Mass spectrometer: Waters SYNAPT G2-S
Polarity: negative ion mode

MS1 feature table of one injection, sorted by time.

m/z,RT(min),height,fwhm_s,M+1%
123.008,1.27,4.5e2,11,-
152.034,1.27,4.3e2,12,-
124.016,1.27,3.9e2,9,-
124.040,1.27,3.1e2,17,-
629.042,1.27,2.8e2,8,-
592.045,1.27,2.7e2,9,-
234.006,1.29,4.1e3,4,-
231.990,1.29,2.7e3,5,-
481.062,1.29,2.5e3,5,-
320.932,1.29,2.1e3,8,-
336.906,1.29,1.8e3,8,-
519.091,1.29,1.2e3,5,-
614.230,1.29,1.0e3,5,-
308.096,1.29,7.7e2,6,-
470.086,1.29,6.7e2,6,-
154.050,1.29,5.6e2,5,-
133.050,1.29,5.3e2,5,-
140.071,1.29,5.1e2,11,-
100.048,1.29,4.1e2,5,-
306.060,1.29,4.0e2,5,-
258.989,1.32,3.7e3,5,-
281.025,1.32,2.7e3,7,-
369.001,1.32,1.9e3,5,-
471.920,1.32,1.7e3,5,-
232.027,1.32,1.6e3,4,-
263.021,1.32,1.5e3,6,-
303.027,1.32,1.2e3,7,-
130.086,1.32,1.1e3,5,-
657.087,1.32,9.0e2,5,-
179.034,1.32,5.4e2,5,-
250.036,1.33,1.8e3,8,-
383.114,1.33,1.2e3,7,-
147.065,1.33,9.8e2,13,-
317.095,1.33,7.5e2,3,-
340.063,1.33,6.0e2,5,-
465.082,1.33,3.0e2,8,-
504.093,1.33,2.6e2,6,-
174.076,1.35,4.6e3,4,-
186.076,1.35,3.2e3,7,14
142.086,1.35,1.4e3,5,-
512.060,1.35,9.2e2,9,-
114.092,1.35,6.9e2,7,-
514.063,1.35,4.3e2,4,-
340.901,1.35,3.6e2,4,-
329.990,1.35,3.4e2,4,-
448.919,1.37,3.9e3,4,-
108.045,1.37,3.6e3,3,-
141.018,1.37,2.6e3,4,-
402.068,1.37,7.3e2,3,-
472.963,1.37,4.6e2,4,-
619.089,1.37,4.2e2,6,-
169.013,1.39,3.8e3,5,-
252.053,1.39,3.5e3,4,-
155.034,1.39,1.5e3,5,-
488.936,1.39,2.9e2,4,-
137.023,1.39,2.6e2,14,-
358.074,1.40,3.9e3,4,-
230.011,1.40,1.5e3,4,-
269.124,1.40,1.1e3,4,-
281.087,1.40,7.5e2,4,-
195.076,1.40,5.8e2,4,-
291.015,1.40,3.0e2,7,-
178.050,1.40,2.4e2,4,-
326.048,1.42,3.3e3,3,-
144.066,1.42,2.7e3,4,-
535.159,1.42,2.1e3,3,-
663.120,1.42,1.8e3,4,32
213.086,1.42,1.1e3,3,-
145.050,1.42,1.1e3,7,-
202.017,1.42,9.4e2,4,-
338.048,1.42,8.5e2,6,-
311.133,1.42,5.1e2,6,-
301.101,1.42,4.5e2,6,-
173.092,1.44,4.5e3,4,-
493.076,1.44,2.5e3,4,-
481.100,1.44,1.2e3,3,-
329.047,1.44,1.1e3,4,-
278.068,1.44,1.0e3,7,17
251.068,1.44,9.1e2,3,-
238.075,1.44,9.0e2,5,-
188.091,1.44,7.7e2,5,-
267.064,1.44,7.1e2,8,-
515.058,1.44,4.9e2,4,-
202.106,1.44,3.2e2,7,-
147.028,1.44,3.1e2,12,-
263.021,1.45,4.5e3,5,-
417.005,1.45,2.6e3,5,-
170.045,1.45,2.2e3,6,-
126.055,1.45,1.5e3,3,-
172.097,1.45,1.4e3,7,-
250.037,1.45,1.3e3,6,-
210.037,1.45,1.3e3,7,-
241.080,1.45,9.5e2,5,-
343.912,1.45,8.2e2,22,-
259.091,1.45,7.2e2,6,-
188.055,1.45,5.4e2,9,-
179.057,1.45,5.2e2,6,-
417.098,1.45,4.7e2,9,-
341.105,1.45,4.5e2,5,-
342.078,1.45,4.2e2,4,-
239.055,1.45,3.5e2,11,-
116.034,1.47,3.4e3,4,-
340.064,1.47,3.2e3,5,-
344.094,1.47,3.1e3,5,-
205.070,1.47,2.8e3,4,-
232.027,1.47,1.7e3,4,-
290.085,1.47,1.7e3,6,-
398.141,1.47,1.4e3,6,22
387.088,1.47,1.0e3,8,-
327.128,1.47,8.4e2,9,-
383.115,1.47,8.2e2,5,-
317.045,1.47,5.8e2,6,-
313.053,1.50,3.3e3,5,-
299.074,1.50,2.5e3,4,-
519.091,1.50,2.2e3,4,22
245.058,1.50,1.9e3,6,-
286.091,1.50,1.2e3,4,-
147.066,1.50,1.1e3,6,-
254.989,1.50,7.9e2,11,-
249.064,1.50,6.2e2,9,-
486.084,1.50,6.0e2,10,-
331.075,1.50,5.2e2,4,-
341.083,1.50,4.0e2,12,-
165.054,1.50,3.2e2,14,-
277.996,1.52,2.7e3,6,27
219.076,1.52,2.7e3,3,-
345.078,1.52,8.2e2,4,-
153.018,1.52,5.9e2,8,-
302.083,1.52,3.3e2,9,-
279.016,1.52,2.5e2,7,-
213.086,1.53,3.6e3,5,-
275.974,1.53,1.9e3,3,-
454.184,1.53,8.8e2,8,-
155.033,1.53,8.1e2,4,-
147.011,1.53,7.8e2,4,-
203.054,1.53,6.5e2,5,-
261.998,1.53,6.3e2,4,-
200.952,1.53,3.9e2,7,-
339.028,1.53,3.0e2,6,-
111.044,1.53,2.7e2,6,-
335.098,1.53,2.6e2,5,-
297.115,1.55,4.3e3,4,-
187.006,1.55,3.8e3,6,-
215.000,1.55,3.8e3,6,-
120.012,1.55,3.8e3,4,-
227.054,1.55,1.6e3,4,-
135.044,1.55,1.5e3,7,-
192.979,1.55,1.5e3,7,-
171.065,1.55,1.4e3,8,-
389.103,1.55,1.3e3,3,-
266.031,1.55,1.3e3,5,-
388.083,1.55,1.2e3,5,-
454.188,1.55,1.1e3,10,-
224.961,1.55,1.1e3,5,-
287.087,1.55,9.1e2,4,-
598.238,1.55,7.3e2,6,-
208.987,1.55,6.0e2,4,-
300.116,1.55,5.4e2,19,-
331.091,1.55,4.6e2,5,-
151.039,1.55,4.5e2,7,-
115.003,1.55,2.4e2,4,-
127.075,1.55,2.3e2,4,-
162.022,1.57,3.8e3,6,-
440.077,1.57,1.8e3,5,-
293.030,1.57,1.3e3,3,-
232.080,1.57,1.2e3,11,-
145.050,1.57,1.2e3,4,-
354.078,1.57,1.1e3,4,-
470.086,1.57,8.1e2,7,-
240.015,1.57,7.7e2,5,-
341.142,1.57,6.7e2,10,-
276.015,1.57,5.4e2,5,-
220.974,1.59,4.2e3,5,-
309.116,1.59,4.0e3,10,-
172.060,1.59,2.0e3,8,-
290.029,1.59,4.9e2,6,-
200.984,1.59,4.3e2,15,-
244.081,1.60,3.3e3,5,-
116.071,1.60,1.7e3,6,-
158.924,1.60,7.8e2,3,-
128.071,1.60,7.7e2,12,-
192.022,1.60,7.5e2,5,-
285.105,1.60,5.9e2,9,-
258.005,1.62,3.4e3,3,-
267.071,1.62,2.8e3,8,-
160.060,1.62,2.7e3,3,-
275.020,1.62,2.2e3,4,-
160.039,1.62,2.1e3,3,-
360.090,1.62,2.1e3,3,-
184.060,1.62,1.9e3,4,-
178.052,1.62,1.4e3,4,-
285.070,1.62,1.1e3,4,-
141.018,1.62,1.1e3,5,-
390.114,1.62,7.0e2,5,-
191.091,1.62,5.4e2,14,-
306.115,1.62,2.9e2,7,-
138.054,1.62,2.4e2,4,-
642.119,1.64,2.0e3,5,-
452.076,1.64,1.3e3,3,-
311.122,1.64,8.6e2,9,-
